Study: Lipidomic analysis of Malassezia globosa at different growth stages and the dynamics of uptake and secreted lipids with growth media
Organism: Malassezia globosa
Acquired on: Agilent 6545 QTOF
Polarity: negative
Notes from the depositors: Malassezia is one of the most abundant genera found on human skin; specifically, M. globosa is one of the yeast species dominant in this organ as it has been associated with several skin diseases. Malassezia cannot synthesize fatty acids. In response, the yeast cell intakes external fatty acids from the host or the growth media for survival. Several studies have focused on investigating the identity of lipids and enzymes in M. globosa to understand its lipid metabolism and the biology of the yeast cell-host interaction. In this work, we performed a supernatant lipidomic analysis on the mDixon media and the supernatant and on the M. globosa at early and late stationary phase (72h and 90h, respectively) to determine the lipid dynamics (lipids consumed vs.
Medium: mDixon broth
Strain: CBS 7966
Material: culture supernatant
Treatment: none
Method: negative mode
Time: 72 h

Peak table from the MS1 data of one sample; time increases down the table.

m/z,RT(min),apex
265.149,21.60,1.4e3
415.309,21.62,1.6e3
762.609,21.62,1.0e3
559.313,21.62,9.4e2
128.002,21.63,1.1e3
219.029,21.65,1.2e3
248.972,21.65,1.0e3
218.928,21.66,1.4e3
118.997,21.66,1.2e3
163.004,21.67,1.1e3
165.041,21.68,2.2e3
174.007,21.68,1.5e3
190.019,21.68,1.4e3
490.316,21.69,1.3e3
1835.433,21.69,1.1e3
156.014,21.69,1.2e3
1833.430,21.69,9.9e2
240.061,21.69,9.3e2
313.079,21.70,1.6e3
142.925,21.70,9.4e2
157.010,21.71,9.6e2
1834.434,21.71,9.9e2
218.032,21.71,9.5e2
1036.995,21.71,9.3e2
461.330,21.72,1.4e3
128.002,21.73,1.1e3
255.234,21.74,1.2e3
561.326,21.74,9.3e2
234.026,21.75,1.4e3
337.207,21.77,1.8e3
429.304,21.78,1.6e3
112.007,21.79,1.1e3
162.007,21.80,1.1e3
461.329,21.80,1.1e3
502.324,21.80,1.0e3
297.048,21.81,2.0e3
747.618,21.81,1.2e3
1641.351,21.82,1.9e3
1527.355,21.82,1.8e3
982.989,21.82,1.4e3
